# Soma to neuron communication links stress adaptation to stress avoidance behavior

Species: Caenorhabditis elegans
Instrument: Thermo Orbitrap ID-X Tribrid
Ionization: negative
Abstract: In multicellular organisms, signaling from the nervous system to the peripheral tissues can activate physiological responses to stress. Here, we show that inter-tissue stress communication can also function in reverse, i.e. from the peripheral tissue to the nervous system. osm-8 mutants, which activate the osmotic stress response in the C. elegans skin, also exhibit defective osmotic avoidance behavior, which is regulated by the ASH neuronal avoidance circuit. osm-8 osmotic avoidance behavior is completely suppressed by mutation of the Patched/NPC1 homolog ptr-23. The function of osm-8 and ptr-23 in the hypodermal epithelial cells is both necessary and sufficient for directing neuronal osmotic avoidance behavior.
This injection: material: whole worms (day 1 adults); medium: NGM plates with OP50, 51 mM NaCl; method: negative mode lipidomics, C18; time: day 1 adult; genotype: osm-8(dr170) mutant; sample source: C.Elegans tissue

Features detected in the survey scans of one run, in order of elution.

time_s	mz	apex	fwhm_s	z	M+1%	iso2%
777	305.0229	4.7e4	21	-	-	-
777	436.1820	3.6e4	23	-	-	-
778	759.5531	1.4e5	9	1	71	-
778	815.6606	8.1e4	9	1	53	-
778	736.5277	6.3e4	8	-	-	-
778	760.5274	5.4e4	6	-	-	-
780	819.6219	1.5e5	11	1	44	-
780	267.1600	3.7e4	38	-	-	-
780	376.2054	3.6e4	38	-	-	-
781	784.5108	1.8e5	9	1	51	-
781	742.5386	1.3e5	11	1	57	-
781	792.5750	8.6e4	11	-	-	-
781	499.3271	4.5e4	122	-	-	-
781	1020.6113	3.4e4	8	-	-	-
783	938.6088	1.6e5	11	1	55	-
783	441.2489	6.3e4	14	-	-	-
783	859.5806	6.1e4	11	-	-	-
783	559.3482	3.8e4	47	-	-	-
783	327.1081	3.6e4	49	-	-	-
784	900.5930	1.2e5	17	1	59	-
784	780.5536	1.0e5	9	-	-	-
784	314.0097	6.8e4	79	-	-	-
784	369.2277	5.3e4	78	-	-	-
784	389.1448	5.0e4	195	-	-	-
784	810.5641	4.7e4	8	-	-	-
784	325.2745	4.5e4	14	-	-	-
784	573.2912	4.1e4	58	-	-	-
784	476.2578	3.9e4	38	-	-	-
784	549.2546	3.4e4	24	-	-	-
784	565.2861	3.3e4	17	-	-	-
786	810.5256	1.5e5	11	1	43	-
786	499.2907	5.4e4	30	-	-	-
786	321.1917	5.0e4	235	-	-	-
786	575.2703	3.8e4	40	-	-	-
786	302.1687	3.7e4	12	-	-	-
786	520.2840	3.6e4	17	-	-	-
786	381.3005	3.2e4	9	-	-	-
787	358.1948	7.2e4	24	-	-	-
787	1488.0998	5.6e4	8	-	-	-
787	281.1756	5.0e4	58	-	-	-
787	471.2959	4.9e4	37	-	-	-
787	301.0927	4.7e4	85	-	-	-
787	427.3424	4.6e4	27	-	-	-
787	633.3485	4.5e4	23	-	-	-
787	469.3531	4.2e4	41	-	-	-
787	469.2438	4.1e4	72	-	-	-
787	457.3166	4.0e4	99	-	-	-
787	362.1898	4.0e4	32	-	-	-
787	401.2903	3.6e4	17	-	-	-
787	339.2173	3.6e4	12	-	-	-
787	367.1757	3.5e4	90	-	-	-
787	409.2955	3.4e4	12	-	-	-
787	474.2855	3.4e4	9	-	-	-
789	255.1599	8.7e4	195	-	-	-
789	459.2958	6.2e4	23	-	-	-
789	429.2853	4.9e4	175	-	-	-
789	646.2962	4.7e4	23	-	-	-
789	543.3170	4.4e4	11	-	-	-
789	258.1425	3.6e4	53	-	-	-
789	302.1324	3.6e4	44	-	-	-
789	446.2472	3.4e4	14	-	-	-
789	429.3217	3.3e4	11	-	-	-
790	857.5520	1.0e5	11	1	60	-
790	495.4777	5.4e4	6	-	-	-
790	427.2696	5.2e4	23	-	-	-
790	577.3225	4.5e4	47	-	-	-
790	331.2124	4.3e4	73	-	-	-
790	257.2119	4.2e4	88	-	-	-
790	405.2489	4.1e4	43	-	-	-
790	323.1497	3.9e4	34	-	-	-
790	821.5650	3.8e4	17	-	-	-
790	527.2857	3.6e4	11	-	-	-
790	436.2264	3.6e4	29	-	-	-
790	332.1793	3.5e4	29	-	-	-
790	547.2388	3.5e4	33	-	-	-
790	439.3786	3.3e4	20	-	-	-
792	847.5805	7.8e4	15	-	-	-
792	499.2544	4.2e4	136	-	-	-
792	295.1548	4.0e4	18	-	-	-
792	273.9784	3.8e4	24	-	-	-
792	474.2421	3.4e4	15	-	-	-
793	705.3159	1.4e5	14	1	45	-
793	718.3139	1.3e5	11	1	40	-
793	573.3275	5.4e4	47	-	-	-
793	513.2701	3.6e4	85	-	-	-
793	402.2209	3.6e4	55	-	-	-
793	478.2372	3.3e4	20	-	-	-
793	483.3685	3.2e4	29	-	-	-
795	448.2266	4.9e4	26	-	-	-
795	551.2705	4.4e4	136	-	-	-
795	551.3069	3.6e4	58	-	-	-
795	683.1000	3.5e4	12	-	-	-
795	460.2261	3.3e4	20	-	-	-
796	515.3221	3.6e4	20	-	-	-
796	766.5381	3.5e4	12	-	-	-
796	471.3322	3.5e4	9	-	-	-
796	513.2334	3.4e4	9	-	-	-
798	527.5040	5.9e4	6	-	-	-
798	254.2204	3.9e4	43	-	-	-
798	415.1604	3.9e4	59	-	-	-
